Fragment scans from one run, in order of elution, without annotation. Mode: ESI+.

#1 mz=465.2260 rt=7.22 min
{447.276 (999) / 405.230 (890) / 123.049 (775) / 277.143 (717) / 448.241 (631) / 193.084 (567) / 407.240 (567) / 407.259 (546) / 447.255 (504) / 447.231 (490) / 391.213 (487) / 365.248 (467) / 403.246 (467) / 319.191 (454)}

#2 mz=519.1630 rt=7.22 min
{323.153 (999) / 237.078 (452) / 501.262 (445) / 403.106 (417) / 447.294 (404) / 295.121 (363) / 305.098 (316) / 459.266 (246) / 207.069 (213) / 295.108 (186) / 279.096 (174) / 363.774 (174) / 459.210 (172) / 431.232 (161)}

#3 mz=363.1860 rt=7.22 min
{363.189 (999) / 323.184 (508) / 303.156 (505) / 306.229 (319) / 346.214 (296) / 137.057 (241) / 304.159 (238) / 205.125 (195) / 303.176 (192) / 345.253 (189) / 231.140 (186) / 345.195 (186) / 161.139 (160) / 223.098 (160)}

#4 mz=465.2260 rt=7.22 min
{405.224 (999) / 351.176 (488) / 309.173 (343) / 277.144 (316) / 447.275 (290) / 377.263 (249) / 307.194 (244) / 253.147 (242) / 319.193 (230) / 181.087 (228) / 407.256 (224) / 305.176 (217) / 403.275 (215) / 177.122 (208)}

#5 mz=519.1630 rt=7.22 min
{323.149 (999) / 461.142 (784) / 403.099 (637) / 447.295 (496) / 295.115 (422) / 207.062 (375) / 305.108 (367) / 123.087 (332) / 447.311 (314) / 197.042 (285) / 324.149 (278) / 141.097 (264) / 305.097 (264) / 305.156 (246)}

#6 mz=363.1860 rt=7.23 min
{303.158 (999) / 303.171 (941) / 165.097 (610) / 345.173 (568) / 305.175 (564) / 231.139 (526) / 205.135 (430) / 107.087 (386) / 301.214 (374) / 157.098 (356) / 305.190 (323) / 268.186 (310) / 121.103 (292) / 125.106 (273)}

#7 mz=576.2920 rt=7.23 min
{576.312 (999)}

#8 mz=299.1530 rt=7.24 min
{187.119 (999) / 259.190 (920) / 189.152 (904) / 135.083 (872) / 198.115 (793) / 293.115 (698) / 93.077 (666) / 118.930 (634) / 132.085 (603) / 133.103 (603) / 257.085 (555) / 210.149 (523) / 145.104 (476) / 153.148 (476)}

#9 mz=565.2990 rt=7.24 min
{133.088 (999) / 226.124 (776) / 393.219 (747) / 144.080 (663) / 431.293 (622) / 204.105 (587) / 165.091 (580) / 93.071 (552) / 121.064 (552) / 337.147 (531) / 342.191 (505) / 556.673 (496) / 477.309 (482) / 507.301 (474)}

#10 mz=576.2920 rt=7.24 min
{576.311 (999) / 576.364 (7)}

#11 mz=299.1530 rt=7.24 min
{91.053 (999) / 137.140 (957) / 139.007 (936) / 195.098 (895) / 109.102 (874) / 177.141 (832) / 174.031 (812) / 142.987 (791) / 145.099 (791) / 147.116 (770) / 241.118 (770) / 165.123 (749) / 216.964 (749) / 241.180 (749)}

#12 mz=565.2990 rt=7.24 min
{548.305 (999) / 121.065 (883) / 144.076 (661) / 144.083 (615) / 189.136 (554) / 125.099 (483) / 470.664 (471) / 397.165 (438) / 393.192 (419) / 133.089 (393) / 91.057 (377) / 199.116 (374) / 505.266 (374) / 182.141 (348)}

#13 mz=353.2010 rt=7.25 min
{295.189 (999) / 197.114 (383) / 335.220 (272) / 296.195 (144) / 197.125 (110) / 336.222 (88) / 140.083 (62) / 295.161 (45) / 295.210 (35) / 198.122 (35) / 139.073 (35) / 265.201 (34)}

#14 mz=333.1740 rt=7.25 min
{333.170 (999) / 275.171 (659) / 275.157 (636) / 276.164 (449) / 251.150 (334) / 109.099 (289) / 151.113 (234) / 273.148 (234) / 195.105 (233) / 237.091 (229) / 118.082 (205) / 249.118 (198) / 231.074 (195) / 135.120 (184)}

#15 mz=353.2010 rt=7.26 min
{295.189 (999) / 197.115 (234) / 335.220 (216) / 253.178 (87) / 296.201 (62) / 139.080 (61) / 139.071 (57) / 353.200 (47) / 267.126 (44) / 296.183 (43) / 197.133 (39) / 336.232 (32)}

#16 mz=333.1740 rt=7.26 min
{275.164 (999) / 333.169 (688) / 123.085 (234) / 121.100 (213) / 133.103 (189) / 247.145 (175) / 251.156 (156) / 288.196 (137) / 205.060 (130) / 297.210 (121) / 131.086 (114) / 184.130 (111) / 276.163 (109) / 196.113 (104)}

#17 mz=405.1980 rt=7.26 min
{347.184 (999) / 317.208 (665) / 261.154 (353) / 261.141 (294) / 347.202 (212) / 387.213 (192) / 267.120 (185) / 209.079 (141) / 348.181 (125) / 259.163 (107) / 343.229 (104) / 317.224 (100) / 203.105 (100) / 179.068 (98)}

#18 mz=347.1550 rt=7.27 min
{123.080 (999) / 203.106 (633) / 259.160 (163) / 209.078 (154) / 329.170 (117) / 169.049 (109) / 289.148 (105) / 259.174 (97) / 241.153 (95) / 133.109 (89) / 91.058 (85) / 147.116 (80) / 218.176 (73) / 347.159 (72)}

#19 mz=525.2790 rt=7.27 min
{465.284 (999) / 393.234 (835) / 181.084 (642) / 181.096 (565) / 295.147 (557) / 369.231 (487) / 295.200 (482) / 253.138 (479) / 97.066 (478) / 411.225 (476) / 280.130 (458) / 507.283 (458) / 353.199 (442) / 235.139 (426)}

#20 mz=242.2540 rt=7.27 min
{130.160 (999) / 71.084 (535) / 71.089 (385) / 72.087 (155) / 119.086 (134) / 57.069 (117) / 115.059 (110) / 114.976 (92) / 109.100 (76) / 172.115 (74) / 201.075 (74) / 108.090 (60) / 143.090 (60) / 91.052 (58)}

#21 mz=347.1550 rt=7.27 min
{123.081 (999) / 203.104 (623) / 259.165 (188) / 329.176 (106) / 193.088 (102) / 259.178 (95) / 307.184 (87) / 191.074 (84) / 209.082 (83) / 287.165 (80) / 193.080 (79) / 241.154 (74) / 189.015 (70) / 289.174 (70)}

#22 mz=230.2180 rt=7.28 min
{58.066 (999) / 212.241 (296) / 148.089 (175) / 172.097 (122) / 90.030 (116) / 149.078 (110) / 161.140 (110) / 119.081 (105) / 131.085 (93) / 133.105 (83) / 215.101 (81) / 85.103 (79) / 178.073 (77) / 71.090 (75)}

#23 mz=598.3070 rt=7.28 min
{598.325 (999) / 598.391 (11)}

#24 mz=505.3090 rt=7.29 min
{207.064 (999) / 265.107 (690) / 445.249 (682) / 207.076 (517) / 181.089 (489) / 338.673 (401) / 445.227 (401) / 470.224 (396) / 487.256 (386) / 349.195 (362) / 469.282 (357) / 413.142 (349) / 319.153 (342) / 303.167 (333)}

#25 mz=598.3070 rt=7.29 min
{598.324 (999) / 598.380 (8)}

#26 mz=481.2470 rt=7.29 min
{481.244 (999) / 421.274 (357) / 421.257 (253) / 393.236 (220) / 365.205 (198) / 393.220 (195) / 302.158 (177) / 181.085 (173) / 367.207 (164) / 283.222 (161) / 293.180 (152) / 253.149 (152) / 251.124 (151) / 309.161 (151)}

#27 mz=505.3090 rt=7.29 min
{207.069 (999) / 265.105 (879) / 123.050 (644) / 391.209 (598) / 277.140 (473) / 193.078 (458) / 265.143 (405) / 291.156 (384) / 335.190 (357)}

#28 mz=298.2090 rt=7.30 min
{152.144 (999) / 180.136 (364) / 180.145 (348) / 135.118 (273) / 107.088 (133) / 96.085 (94) / 93.072 (76) / 100.113 (64) / 153.145 (55) / 83.086 (53) / 135.128 (52) / 153.151 (48) / 95.082 (44) / 181.151 (42)}

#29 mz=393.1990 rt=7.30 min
{261.146 (999) / 335.187 (717) / 333.206 (643) / 221.114 (492) / 335.204 (458) / 223.095 (392) / 375.257 (373) / 353.187 (362) / 197.119 (350) / 335.225 (348) / 375.211 (259) / 276.145 (250) / 305.206 (244) / 249.143 (238)}

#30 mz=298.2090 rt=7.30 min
{152.143 (999) / 180.139 (544) / 152.152 (338) / 135.119 (191) / 107.085 (114) / 100.113 (105) / 93.071 (71) / 153.143 (67) / 153.151 (66) / 170.153 (63) / 135.128 (59) / 98.096 (55) / 95.087 (47) / 153.132 (38)}

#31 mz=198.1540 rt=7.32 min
{116.106 (999) / 116.113 (489) / 88.077 (199) / 155.082 (174) / 142.077 (135) / 109.045 (99) / 145.103 (90) / 169.099 (87) / 117.110 (84) / 129.081 (82) / 141.081 (82) / 83.087 (75) / 135.027 (66) / 93.074 (65)}

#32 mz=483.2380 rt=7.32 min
{395.243 (999) / 181.091 (645) / 279.158 (569) / 351.230 (564) / 179.104 (547) / 337.204 (529) / 249.151 (482) / 117.094 (480) / 117.089 (471) / 311.183 (421) / 351.175 (421) / 175.146 (395) / 181.079 (393) / 237.113 (366)}

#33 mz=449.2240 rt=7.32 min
{389.231 (999) / 277.146 (672) / 391.239 (634) / 391.208 (629) / 361.241 (568) / 361.266 (480) / 254.110 (432) / 414.271 (432) / 259.138 (428) / 387.250 (413) / 181.087 (392) / 431.228 (390) / 139.079 (389) / 409.233 (346)}

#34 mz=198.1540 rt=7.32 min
{116.106 (999) / 116.114 (347) / 168.088 (169) / 142.076 (158) / 99.086 (155) / 141.071 (144) / 152.057 (104) / 88.075 (93) / 169.106 (89) / 184.129 (79) / 156.078 (74) / 157.101 (74) / 91.057 (73) / 114.935 (47)}

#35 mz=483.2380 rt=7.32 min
{483.242 (999) / 395.250 (929) / 351.221 (819) / 423.268 (504) / 197.074 (459) / 223.091 (433) / 337.195 (416) / 351.209 (377) / 235.127 (366) / 137.056 (358) / 465.311 (358) / 311.147 (332) / 363.223 (332) / 237.107 (324)}

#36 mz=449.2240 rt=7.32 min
{389.228 (999) / 361.248 (709) / 235.138 (596) / 431.247 (584) / 391.216 (514) / 277.141 (508) / 389.203 (465) / 277.155 (408) / 318.182 (380) / 392.244 (369) / 387.252 (347) / 193.081 (343) / 343.212 (336) / 388.256 (333)}

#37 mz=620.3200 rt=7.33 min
{620.339 (999) / 620.402 (15) / 620.244 (5)}

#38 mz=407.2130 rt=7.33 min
{287.167 (999) / 287.158 (396) / 261.148 (371) / 235.129 (301) / 319.240 (230) / 319.206 (212) / 293.164 (210) / 349.210 (199) / 345.237 (188) / 349.197 (173) / 191.113 (173) / 247.131 (153) / 137.103 (142) / 123.044 (135)}

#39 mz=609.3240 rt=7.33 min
{179.032 (999) / 143.114 (744) / 253.106 (735) / 195.097 (716) / 312.227 (662) / 437.274 (651) / 289.182 (642) / 549.338 (617) / 144.081 (605) / 461.144 (595) / 549.316 (586) / 366.204 (568) / 123.044 (559) / 591.278 (549)}

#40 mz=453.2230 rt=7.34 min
{321.211 (999) / 335.219 (979) / 195.098 (843) / 167.073 (839) / 361.321 (769) / 281.134 (689) / 297.177 (689) / 277.142 (680) / 127.086 (659) / 265.190 (650) / 435.182 (650) / 193.164 (599) / 112.089 (590) / 365.290 (570)}

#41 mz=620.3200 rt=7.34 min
{363.182 (999) / 603.324 (987) / 562.284 (942)}

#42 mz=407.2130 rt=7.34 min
{287.168 (999) / 389.228 (685) / 319.188 (595) / 347.181 (556) / 235.128 (546) / 261.144 (483) / 319.227 (470) / 293.175 (463) / 235.138 (410) / 195.104 (362) / 349.198 (311) / 287.153 (306) / 347.223 (250) / 251.126 (237)}

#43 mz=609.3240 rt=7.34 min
{609.318 (999) / 207.068 (107) / 535.291 (98) / 99.089 (83) / 591.312 (80) / 179.108 (76) / 251.129 (73) / 521.413 (73) / 549.302 (72) / 265.112 (70) / 405.242 (68) / 407.233 (66) / 112.115 (60) / 253.114 (56)}

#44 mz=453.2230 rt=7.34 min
{390.129 (999) / 253.142 (996) / 183.072 (810) / 279.169 (653) / 321.202 (653) / 391.286 (651) / 335.227 (637) / 195.063 (598) / 337.162 (588) / 189.061 (567) / 391.155 (559) / 281.139 (551) / 152.084 (504) / 435.272 (490)}

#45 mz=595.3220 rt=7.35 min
{207.075 (999) / 577.352 (692) / 265.115 (664) / 221.113 (599) / 491.343 (505) / 477.255 (498) / 365.195 (440) / 535.298 (440) / 423.205 (433) / 535.324 (418) / 322.075 (390) / 559.225 (390) / 537.277 (382) / 99.050 (361)}

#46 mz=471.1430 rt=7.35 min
{355.082 (999) / 297.041 (927) / 189.055 (863) / 149.024 (741) / 207.065 (680) / 247.095 (132) / 356.088 (117) / 413.125 (109) / 265.107 (94) / 298.043 (76) / 339.090 (72) / 190.059 (56) / 150.028 (48) / 247.104 (48)}

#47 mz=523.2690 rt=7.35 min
{465.249 (999) / 463.261 (945) / 293.136 (900) / 351.172 (758) / 207.069 (701) / 351.185 (645) / 352.189 (521) / 265.111 (503) / 365.192 (486) / 453.132 (478) / 423.197 (434) / 233.115 (416) / 181.083 (410) / 375.157 (403)}

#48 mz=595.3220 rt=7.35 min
{595.317 (999) / 511.153 (80) / 207.069 (47) / 309.142 (47) / 100.114 (44) / 338.208 (44) / 442.280 (42) / 165.091 (37) / 437.221 (37) / 164.094 (37) / 365.179 (37) / 507.312 (35) / 219.105 (34) / 367.211 (34)}

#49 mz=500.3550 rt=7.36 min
{117.092 (999) / 175.131 (326) / 175.146 (140) / 181.085 (122) / 115.077 (119) / 455.103 (113) / 483.244 (110) / 233.181 (107) / 311.194 (107) / 439.246 (100) / 369.147 (97) / 59.051 (92) / 176.136 (85) / 175.124 (82)}

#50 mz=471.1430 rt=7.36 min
{355.082 (999) / 189.055 (931) / 297.040 (915) / 149.024 (735) / 207.066 (703) / 247.096 (163) / 356.086 (133) / 413.124 (113) / 298.044 (92) / 265.109 (90) / 339.087 (83) / 150.028 (61) / 247.106 (56) / 190.059 (49)}

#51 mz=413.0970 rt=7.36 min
{297.041 (999) / 149.024 (653) / 189.055 (339) / 355.082 (258) / 207.066 (152) / 298.048 (115) / 356.089 (63) / 150.031 (58) / 190.063 (39) / 298.035 (36)}

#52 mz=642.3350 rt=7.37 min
{357.220 (999) / 318.144 (955) / 195.101 (808) / 477.282 (751) / 624.346 (663) / 255.134 (645) / 489.782 (628)}

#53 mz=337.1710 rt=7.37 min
{223.094 (999) / 179.106 (680) / 123.078 (356) / 263.158 (278) / 165.088 (251) / 123.082 (234) / 173.134 (233) / 107.086 (197) / 121.102 (197) / 147.127 (195) / 263.171 (170) / 159.120 (168) / 319.216 (163) / 199.111 (160)}

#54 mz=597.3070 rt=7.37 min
{597.299 (999) / 465.255 (141) / 512.170 (128) / 537.323 (103) / 407.233 (75) / 425.272 (70) / 195.097 (69) / 534.363 (61) / 537.345 (59) / 163.077 (53) / 440.754 (51) / 253.149 (50) / 339.226 (49) / 266.122 (48)}

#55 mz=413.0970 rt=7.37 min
{297.040 (999) / 149.024 (707) / 189.056 (357) / 355.082 (244) / 207.067 (174) / 298.043 (90) / 190.057 (56) / 356.087 (46) / 121.028 (43)}

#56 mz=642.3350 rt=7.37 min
{625.232 (999) / 123.037 (880)}

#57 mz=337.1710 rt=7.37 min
{223.096 (999) / 179.106 (823) / 165.089 (434) / 223.106 (370) / 224.103 (272) / 155.075 (250) / 109.104 (231) / 263.163 (222) / 221.133 (218) / 279.208 (210) / 107.087 (174) / 221.118 (171) / 205.092 (149) / 283.214 (143)}

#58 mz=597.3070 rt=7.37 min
{597.315 (999) / 512.164 (156) / 195.102 (149) / 277.147 (125) / 181.082 (111) / 367.203 (100) / 537.339 (100) / 311.193 (96) / 197.080 (94) / 177.133 (83) / 207.069 (82) / 137.060 (76) / 251.105 (75) / 409.195 (75)}

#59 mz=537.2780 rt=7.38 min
{537.282 (999) / 265.112 (289) / 265.100 (263) / 177.093 (129) / 351.183 (113) / 346.141 (107) / 363.181 (106) / 349.203 (105) / 291.123 (102) / 463.269 (100) / 449.257 (91) / 307.162 (91) / 397.069 (78) / 423.235 (78)}

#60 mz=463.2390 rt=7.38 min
{463.235 (999) / 375.263 (264) / 403.203 (235) / 445.262 (231) / 375.242 (146) / 275.171 (141) / 405.216 (138) / 333.173 (123) / 401.262 (120) / 263.129 (119) / 428.274 (113) / 446.287 (113) / 299.141 (110) / 406.215 (107)}

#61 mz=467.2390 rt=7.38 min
{279.156 (999) / 407.236 (725) / 263.162 (699) / 335.181 (636) / 193.090 (605) / 179.125 (553) / 407.205 (496) / 349.239 (489) / 336.195 (470) / 347.181 (466) / 295.160 (464) / 421.267 (464) / 377.253 (458) / 193.108 (445)}

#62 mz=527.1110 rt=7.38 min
{245.047 (999) / 395.248 (944) / 294.159 (912) / 237.166 (757) / 395.235 (747) / 181.088 (675) / 205.087 (674) / 467.301 (653) / 235.141 (604) / 455.705 (601) / 409.260 (591) / 169.093 (570) / 135.083 (549) / 509.172 (508)}

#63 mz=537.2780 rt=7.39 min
{265.107 (999) / 477.285 (287) / 349.197 (239) / 365.193 (206) / 207.062 (164) / 187.058 (156) / 477.235 (156) / 233.122 (149) / 323.180 (149) / 277.152 (138) / 363.202 (125) / 121.104 (122) / 237.113 (122) / 477.261 (115)}

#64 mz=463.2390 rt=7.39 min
{405.223 (999) / 445.259 (603) / 375.258 (560) / 123.083 (553) / 277.135 (546) / 319.181 (521) / 405.236 (409) / 323.115 (399) / 401.272 (370) / 233.115 (366) / 275.170 (355) / 417.262 (355) / 403.245 (351) / 306.131 (311)}

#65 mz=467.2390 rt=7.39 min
{467.235 (999) / 123.047 (774) / 181.089 (757) / 277.151 (753) / 279.163 (629) / 183.067 (606) / 409.221 (555) / 206.138 (481) / 335.188 (473) / 237.111 (441) / 367.211 (430) / 379.256 (430) / 179.110 (419) / 409.278 (416)}

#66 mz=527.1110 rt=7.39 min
{279.158 (999) / 237.146 (953) / 395.242 (928) / 435.220 (829) / 312.194 (714) / 325.206 (681) / 281.133 (665) / 199.117 (624) / 429.244 (542) / 339.249 (534) / 467.310 (534) / 337.194 (494) / 409.252 (493) / 469.275 (457)}

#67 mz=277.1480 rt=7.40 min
{121.103 (999) / 195.078 (701) / 121.112 (661) / 119.090 (653) / 95.088 (615) / 117.074 (612) / 226.133 (564) / 201.052 (529) / 173.146 (475) / 201.044 (438) / 107.088 (398) / 159.125 (394) / 123.080 (379) / 123.092 (379)}

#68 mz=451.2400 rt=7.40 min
{319.191 (999) / 393.221 (518) / 261.147 (447) / 333.208 (332) / 391.246 (309) / 391.224 (300) / 337.215 (296) / 320.197 (274) / 377.233 (269) / 279.154 (267) / 221.122 (256) / 389.273 (233) / 221.110 (228) / 335.221 (228)}

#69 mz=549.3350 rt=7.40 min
{247.058 (999) / 491.249 (511) / 531.308 (460) / 229.047 (444) / 487.278 (439) / 265.105 (419) / 349.209 (399) / 261.146 (389) / 347.105 (389) / 289.192 (373) / 123.046 (368) / 207.066 (333) / 532.335 (323) / 411.046 (318)}

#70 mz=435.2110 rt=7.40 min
{377.229 (999) / 377.204 (611) / 417.264 (545) / 375.221 (506) / 207.068 (463) / 359.215 (463) / 261.142 (426) / 417.230 (399) / 389.293 (393) / 249.152 (377) / 263.128 (372) / 307.168 (366) / 375.202 (338) / 222.194 (334)}

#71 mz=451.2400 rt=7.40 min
{451.235 (999) / 319.191 (544) / 377.234 (388) / 207.064 (260) / 123.083 (232) / 393.264 (232) / 393.232 (229) / 363.247 (215) / 335.178 (211) / 261.154 (211) / 219.138 (192) / 221.116 (182) / 433.218 (182) / 393.217 (173)}

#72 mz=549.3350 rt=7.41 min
{247.053 (999) / 347.109 (839) / 229.047 (807) / 443.241 (775) / 123.084 (719) / 532.311 (663) / 223.098 (608) / 129.076 (551) / 275.175 (551) / 179.112 (511) / 469.086 (511) / 265.108 (471) / 360.234 (471) / 510.185 (456)}

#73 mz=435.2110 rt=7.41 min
{377.233 (999) / 417.221 (998) / 417.256 (778) / 207.066 (685) / 375.192 (648) / 249.150 (569) / 348.134 (478) / 361.202 (478) / 373.278 (468) / 391.249 (467) / 149.021 (462) / 263.124 (451) / 347.214 (451) / 389.205 (424)}

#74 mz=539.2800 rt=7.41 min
{539.287 (999) / 479.305 (164) / 265.110 (151) / 451.276 (132) / 181.083 (102) / 175.086 (99) / 266.108 (85) / 407.206 (85) / 279.151 (81) / 479.268 (75) / 175.042 (73) / 247.132 (73) / 180.101 (70) / 233.113 (65)}

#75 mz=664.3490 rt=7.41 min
{646.358 (999) / 629.368 (837) / 191.163 (684) / 276.008 (594) / 418.227 (558) / 604.368 (531) / 535.144 (522) / 599.698 (522) / 365.206 (459) / 477.142 (441) / 472.168 (423) / 439.269 (405) / 547.326 (405) / 261.140 (378)}

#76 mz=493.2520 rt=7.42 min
{406.233 (999) / 405.230 (976) / 437.151 (825) / 433.217 (811) / 379.123 (681) / 291.169 (666) / 345.157 (666) / 453.102 (651) / 403.259 (590) / 431.276 (560) / 270.088 (522) / 389.131 (522) / 475.292 (500) / 433.260 (488)}

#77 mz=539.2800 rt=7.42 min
{539.274 (999) / 479.303 (656) / 451.270 (421) / 265.111 (390) / 181.084 (338) / 193.088 (263) / 182.097 (257) / 195.166 (240) / 409.206 (222) / 202.143 (211) / 165.092 (205) / 521.309 (199) / 275.108 (196) / 522.271 (187)}

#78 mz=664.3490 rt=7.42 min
{207.068 (999) / 629.373 (580) / 123.082 (519) / 255.183 (422) / 406.151 (320) / 485.223 (276) / 387.228 (270) / 648.245 (270) / 473.170 (265) / 541.323 (259) / 646.302 (254) / 355.186 (243) / 383.221 (243) / 581.265 (232)}

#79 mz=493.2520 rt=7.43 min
{421.228 (999) / 363.194 (932) / 405.274 (873) / 475.272 (832) / 209.082 (660) / 247.141 (660) / 405.227 (644) / 333.171 (610) / 309.170 (584) / 435.268 (562) / 179.110 (559) / 321.149 (559) / 437.158 (558) / 436.144 (551)}

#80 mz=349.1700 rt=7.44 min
{291.158 (999) / 193.084 (223) / 292.180 (74) / 331.195 (65) / 221.119 (59) / 292.165 (59) / 235.129 (49) / 292.152 (49) / 273.149 (47) / 235.112 (44) / 249.150 (43) / 332.182 (40) / 286.224 (37) / 349.170 (32)}

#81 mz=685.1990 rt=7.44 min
{265.109 (999) / 453.120 (595) / 461.139 (578) / 256.140 (475) / 229.051 (469) / 254.146 (469) / 406.203 (446) / 471.180 (440) / 265.095 (395) / 427.271 (395) / 435.195 (389) / 582.167 (389) / 471.163 (388)}

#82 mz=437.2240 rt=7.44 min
{419.276 (999) / 197.048 (972) / 323.203 (912) / 123.083 (902) / 377.284 (863) / 377.228 (798) / 363.182 (786) / 420.263 (771) / 179.108 (702) / 375.246 (657) / 119.085 (592) / 391.239 (592) / 277.181 (563) / 355.109 (563)}

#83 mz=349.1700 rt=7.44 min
{291.157 (999) / 193.086 (286) / 292.161 (188) / 331.189 (140) / 193.095 (76) / 273.147 (68) / 235.134 (61) / 203.106 (42) / 158.108 (40) / 109.105 (38) / 163.076 (36) / 249.142 (33) / 293.145 (30)}

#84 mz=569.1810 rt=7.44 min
{345.133 (999) / 511.154 (472) / 511.174 (336) / 207.065 (304) / 265.108 (258) / 195.102 (249) / 363.156 (213) / 364.161 (207) / 363.141 (197) / 247.071 (191) / 512.164 (152) / 411.293 (136) / 112.117 (134) / 443.156 (130)}

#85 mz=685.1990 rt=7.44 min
{265.106 (999) / 362.105 (991) / 471.154 (862) / 626.365 (830) / 667.439 (830) / 265.121 (782) / 351.207 (685) / 355.083 (636) / 135.082 (604) / 179.031 (580) / 263.211 (580) / 408.252 (580) / 324.989 (556) / 319.111 (524)}

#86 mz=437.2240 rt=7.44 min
{257.127 (999) / 419.238 (743) / 265.179 (737) / 303.174 (454) / 379.253 (422) / 275.206 (390) / 318.009 (374) / 123.080 (368) / 375.256 (359) / 257.180 (358) / 91.060 (347) / 179.155 (342) / 307.149 (342) / 319.196 (326)}

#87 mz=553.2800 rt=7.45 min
{235.140 (999) / 212.132 (883) / 253.138 (768) / 251.128 (722) / 265.145 (722) / 282.149 (722) / 309.140 (722) / 532.268 (688) / 321.141 (665) / 351.154 (653) / 193.086 (630) / 123.087 (619) / 325.159 (619) / 363.207 (619)}

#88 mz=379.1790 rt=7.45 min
{321.209 (999) / 263.160 (156) / 361.254 (151) / 379.176 (142) / 317.252 (138) / 322.211 (133) / 317.213 (112) / 361.200 (109) / 265.155 (104) / 293.142 (103) / 319.191 (102) / 291.233 (101) / 293.158 (98) / 307.166 (97)}

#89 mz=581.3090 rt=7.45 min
{521.305 (999) / 253.153 (996) / 545.189 (786) / 181.091 (659) / 155.857 (609) / 477.283 (604) / 367.196 (563) / 349.210 (555) / 563.250 (553) / 164.117 (546) / 564.371 (524) / 393.217 (517) / 409.223 (496) / 123.048 (456)}

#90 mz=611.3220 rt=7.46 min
{611.315 (999) / 215.092 (264) / 351.195 (250) / 383.209 (234) / 265.103 (233) / 123.082 (231) / 207.106 (208) / 263.124 (200) / 333.168 (183) / 261.151 (172) / 123.041 (169) / 223.095 (158) / 309.216 (156) / 309.129 (150)}

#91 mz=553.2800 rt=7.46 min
{411.185 (999) / 111.087 (987) / 321.168 (967) / 193.086 (900) / 494.312 (869) / 409.239 (823) / 491.741 (788) / 237.051 (776) / 293.174 (776) / 409.271 (776) / 403.175 (729) / 535.318 (729) / 307.159 (717) / 323.178 (717)}

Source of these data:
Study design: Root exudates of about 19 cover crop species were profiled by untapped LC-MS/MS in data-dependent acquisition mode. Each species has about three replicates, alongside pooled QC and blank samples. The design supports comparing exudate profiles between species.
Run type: blank
Data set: CoverCrop RootExudates LCMS/MS DDA
